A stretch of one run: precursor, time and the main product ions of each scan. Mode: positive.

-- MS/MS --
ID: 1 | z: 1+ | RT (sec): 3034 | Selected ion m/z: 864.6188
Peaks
847.7037  84
846.8245  999
832.7119  34
829.9457  30
806.7140  184
752.9547  37
747.8320  53
746.8030  24
733.6836  92
732.9833  61
731.7990  44
719.7244  66
702.7922  26
684.5127  26
679.6907  310
609.6714  28
540.7430  54
539.9783  36
522.7306  137
521.7069  91
520.6494  87
479.4688  28

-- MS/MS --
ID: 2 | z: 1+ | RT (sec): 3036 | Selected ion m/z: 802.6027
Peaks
743.4608  149
683.4512  44
653.4313  14
619.4681  999
597.4869  152
504.2963  12
503.2930  11
487.2222  31
478.3220  14
445.2204  68
444.2191  64
441.2356  18
313.2725  68
283.2638  11
194.0405  26
193.0369  203
185.0774  17
184.0730  642
146.9815  574
113.0712  12
104.1071  11
95.0599  11

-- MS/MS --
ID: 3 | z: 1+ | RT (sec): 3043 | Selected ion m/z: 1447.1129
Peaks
1388.2115  14
928.5066  36
927.7139  999
886.8430  16
868.7156  13
847.8838  19
758.6882  80
744.6824  814
743.7935  17
717.7274  31
703.6654  566
685.6543  18

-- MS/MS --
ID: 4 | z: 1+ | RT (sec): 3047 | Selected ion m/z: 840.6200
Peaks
703.5811  12
657.4822  100
655.5557  32
640.3853  10
635.4981  15
592.9595  10
351.6536  10
341.3021  12
309.2776  122
280.8928  10
233.0681  114
227.2002  62
185.0765  21
184.0727  999
146.9809  62
124.9996  28

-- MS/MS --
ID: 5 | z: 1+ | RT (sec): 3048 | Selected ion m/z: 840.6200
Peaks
823.8774  42
822.9279  98
808.7264  25
785.7245  32
782.7075  77
781.7028  319
742.7388  33
709.7507  20
708.6864  20
657.6617  77
656.6798  30
655.6732  999
654.6379  168
653.8018  125
652.6965  28
627.6683  95
555.5426  26
529.4939  24
481.4064  19
309.3217  98
233.0648  47
184.0698  56

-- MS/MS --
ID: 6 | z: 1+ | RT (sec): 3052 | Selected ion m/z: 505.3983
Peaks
497.0476  77
487.5273  999
475.4982  744
473.5772  163
454.4041  61
449.5191  110
447.4695  81
446.4841  52
444.4742  25
433.4962  22
417.1481  30
405.4726  24
374.4569  25
365.4128  29
351.4053  24
305.3115  23
283.2442  34
281.2851  34
267.2523  31
263.3162  41
249.2547  45
137.1413  22

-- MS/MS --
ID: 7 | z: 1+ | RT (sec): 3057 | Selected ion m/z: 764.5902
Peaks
746.3612  39
706.6381  228
705.7679  13
624.5862  21
623.6218  999
579.6332  671
578.6460  142
577.6221  86
552.5763  11
184.8128  14
184.0648  346

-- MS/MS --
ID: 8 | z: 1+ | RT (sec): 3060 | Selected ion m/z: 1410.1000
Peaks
1351.2698  19
890.7389  776
889.7141  999
887.7722  26
886.8312  19
830.7640  11
810.8206  13
809.8394  18
721.6697  67
720.6375  87
718.7870  33
717.8518  28
708.5438  21
707.6387  508
706.6555  774
705.8073  48
704.7002  458
703.6743  584
686.7870  19
685.7715  23

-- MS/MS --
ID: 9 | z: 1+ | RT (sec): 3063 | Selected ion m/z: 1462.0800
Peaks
1403.2020  56
942.7488  12
941.7499  43
940.7631  41
939.7465  62
889.7010  44
880.6918  11
841.7803  15
770.6621  127
758.6692  43
757.5924  52
756.6277  999
744.6285  43
732.6637  26
731.6147  49
730.6406  36
720.6393  109
718.6635  36
707.4796  29
706.6144  786
704.7648  25
703.6930  16

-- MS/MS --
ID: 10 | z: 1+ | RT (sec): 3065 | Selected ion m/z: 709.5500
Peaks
187.0807  31
186.0774  258
185.0766  341
184.0730  999
124.9995  25

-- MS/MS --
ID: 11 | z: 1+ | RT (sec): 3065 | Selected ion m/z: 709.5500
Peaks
187.0454  12
186.0671  179
185.0600  347
184.1215  999

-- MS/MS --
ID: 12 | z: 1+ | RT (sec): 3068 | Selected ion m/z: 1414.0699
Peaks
1355.1398  34
1354.1113  42
891.7621  24
890.7678  67
889.8224  40
792.8065  15
791.7761  10
722.6823  45
721.6905  147
720.6998  118
708.6516  298
707.6920  999
706.7048  821

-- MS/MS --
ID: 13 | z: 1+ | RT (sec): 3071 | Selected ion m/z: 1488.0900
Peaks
1429.2902  51
1428.1837  21
966.7535  20
965.7427  63
889.7310  44
796.7378  126
795.6903  28
783.7264  40
782.6664  999
781.6963  214
780.6627  143
758.7532  34
757.7610  66
756.6357  56
744.6575  127
732.7148  23
731.6157  49
730.6698  27
720.6490  124
708.6685  38
707.6730  153
706.6047  847

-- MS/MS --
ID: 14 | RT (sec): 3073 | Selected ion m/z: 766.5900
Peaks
749.6488  52
748.7205  96
722.8519  28
708.6255  52
707.5985  914
706.7756  42
647.5408  28
626.5922  22
625.6263  999
624.6698  126
623.5960  56
597.6281  26
583.5781  173
581.7178  35
579.6182  22
554.4971  29
463.5081  28
392.3763  72
375.2921  70
304.2843  22
185.0695  29
184.0825  238

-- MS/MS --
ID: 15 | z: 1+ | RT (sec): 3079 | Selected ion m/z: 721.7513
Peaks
386.2755  18
245.1527  11
199.0925  10
198.0882  63
187.0807  22
186.0771  155
185.0764  210
184.0727  999
124.9995  17

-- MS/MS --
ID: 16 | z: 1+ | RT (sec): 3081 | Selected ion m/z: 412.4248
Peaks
396.3708  49
395.4271  645
394.4347  999
393.7247  92
384.4514  196
383.6948  38
377.4364  47
376.3618  46
371.2974  34
370.4443  96
357.3788  35
356.3947  85
355.3435  37
353.3351  31
351.4042  57
339.3391  37
328.3380  71
314.3355  38
301.1865  195
300.3375  458
179.0552  35
142.1374  32

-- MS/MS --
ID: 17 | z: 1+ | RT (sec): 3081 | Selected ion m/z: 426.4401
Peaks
408.4188  999
398.4302  40
396.4181  97
392.4235  27
366.3732  61
351.1798  17
300.3251  51
272.2943  30
236.0925  16
230.2003  15
147.8724  13
109.1005  20

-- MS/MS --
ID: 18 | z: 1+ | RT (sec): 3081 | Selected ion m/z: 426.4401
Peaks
410.4009  13
409.3532  226
408.4633  999
391.4250  37
384.4181  39
382.2851  24
370.4211  58
366.4247  36
352.3600  16
338.4117  14
326.8330  22
313.3680  17
300.3586  26

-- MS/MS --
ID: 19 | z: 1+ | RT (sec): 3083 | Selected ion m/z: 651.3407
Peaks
635.0046  29
634.2816  999
632.9465  91
632.1720  31
619.6867  12
615.6420  12
605.5621  12
595.4529  130
594.4824  110
593.5191  44
592.7249  13
591.6736  44
549.6193  13
341.3932  40
322.8354  11
322.0413  417
312.3852  12
295.9161  50
295.3134  672
277.2981  107
184.0455  16
181.2345  12

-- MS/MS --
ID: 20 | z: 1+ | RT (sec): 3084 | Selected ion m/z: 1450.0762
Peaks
1391.1902  50
929.7454  11
927.6830  68
889.7460  44
829.8214  10
758.6838  142
745.6353  27
744.6719  999
732.7723  14
731.7148  10
720.6796  123
718.6671  16
706.6490  913

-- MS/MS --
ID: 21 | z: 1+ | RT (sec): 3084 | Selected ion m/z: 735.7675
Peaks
368.3878  444
187.0810  14
186.0773  101
185.0766  213
184.0729  999
124.9996  30

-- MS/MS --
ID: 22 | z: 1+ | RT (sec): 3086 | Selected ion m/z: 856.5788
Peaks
839.7072  23
838.7466  148
837.7656  19
824.7285  104
798.7919  18
797.5936  77
796.5941  46
769.5518  126
603.5195  20
601.5771  177
600.6166  17
590.5563  204
589.6108  51
575.6501  23
570.4603  16
563.5707  38
546.5234  15
526.4304  15
294.1649  20
246.0484  61
184.8881  19
184.0368  999

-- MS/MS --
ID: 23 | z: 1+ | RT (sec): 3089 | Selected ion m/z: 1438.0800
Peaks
1379.1979  59
915.7582  55
914.8290  11
891.7245  11
890.7513  17
889.8116  62
817.6543  13
791.7437  12
746.6757  146
745.6991  19
744.6943  17
733.6355  33
732.6537  990
731.6823  134
730.6760  94
721.7520  15
720.6492  135
708.6581  36
707.6141  153
706.6345  999

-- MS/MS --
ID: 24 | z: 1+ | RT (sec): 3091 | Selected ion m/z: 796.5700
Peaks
779.5919  22
778.7126  77
738.7307  47
737.5775  94
736.6206  11
655.7473  42
613.5901  10
611.6654  32
604.6119  65
595.5569  12
590.7195  13
540.6014  10
510.4948  11
436.4053  22
227.1826  14
186.0472  109
185.0290  291
184.0340  999

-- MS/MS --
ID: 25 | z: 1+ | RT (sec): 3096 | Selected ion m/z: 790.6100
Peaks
773.7604  14
772.8315  25
732.7094  66
731.6224  25
692.7551  10
650.6347  16
649.6333  477
606.5900  29
605.6646  999
604.6879  148
603.6926  96
584.6743  12
583.6019  15
207.1171  19
184.0520  122

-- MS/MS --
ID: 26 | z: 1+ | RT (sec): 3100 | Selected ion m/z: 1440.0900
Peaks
1381.2334  61
1380.1652  56
917.7305  28
916.6531  62
915.6617  41
891.6483  18
890.7341  52
889.7324  39
792.7637  16
748.6881  39
747.6923  137
746.6378  105
735.3466  20
734.6234  300
733.6458  999
732.6355  773
722.7418  41
721.6448  141
720.6575  104
708.6100  276
707.6447  929
706.6460  752

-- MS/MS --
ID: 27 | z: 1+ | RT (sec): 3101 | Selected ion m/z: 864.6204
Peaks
846.7533  28
832.8241  11
806.6729  19
734.3990  43
733.6649  999
732.6980  201
679.7089  111
609.6724  32
540.7603  14

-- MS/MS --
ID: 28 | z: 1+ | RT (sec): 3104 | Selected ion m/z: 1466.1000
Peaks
1407.1570  30
1406.1929  41
917.7014  19
916.7438  57
915.7375  42
818.7699  15
748.6582  47
747.6566  142
746.6671  107
735.3160  15
734.5939  295
733.6378  999
732.6877  852

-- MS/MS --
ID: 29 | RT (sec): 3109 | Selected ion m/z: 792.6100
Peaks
774.8256  61
760.5887  10
754.7776  12
734.6570  42
733.5819  999
732.6072  18
651.6381  310
650.7412  57
649.7010  24
633.6426  15
623.7343  15
609.6208  233
607.6342  96
606.5771  16
605.6649  23
509.4713  11
401.4192  12
185.0577  15
184.0393  142

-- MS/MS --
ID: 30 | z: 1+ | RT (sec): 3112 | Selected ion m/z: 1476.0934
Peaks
1417.1646  82
1110.5975  12
1109.7598  22
953.8763  15
927.6733  61
915.8317  51
829.8104  11
817.6952  12
784.7508  15
771.7478  12
770.6570  132
758.6525  144
746.6461  132
745.6502  22
744.6307  999
733.4860  23
732.6315  908
720.4296  14
706.6304  96

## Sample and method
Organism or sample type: Homo sapiens
MS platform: LTQ Orbitrap Velos
Method: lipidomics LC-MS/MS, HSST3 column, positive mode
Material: primary lung fibroblasts
Time: 48 h
Treatment: mock infection (control)
Study: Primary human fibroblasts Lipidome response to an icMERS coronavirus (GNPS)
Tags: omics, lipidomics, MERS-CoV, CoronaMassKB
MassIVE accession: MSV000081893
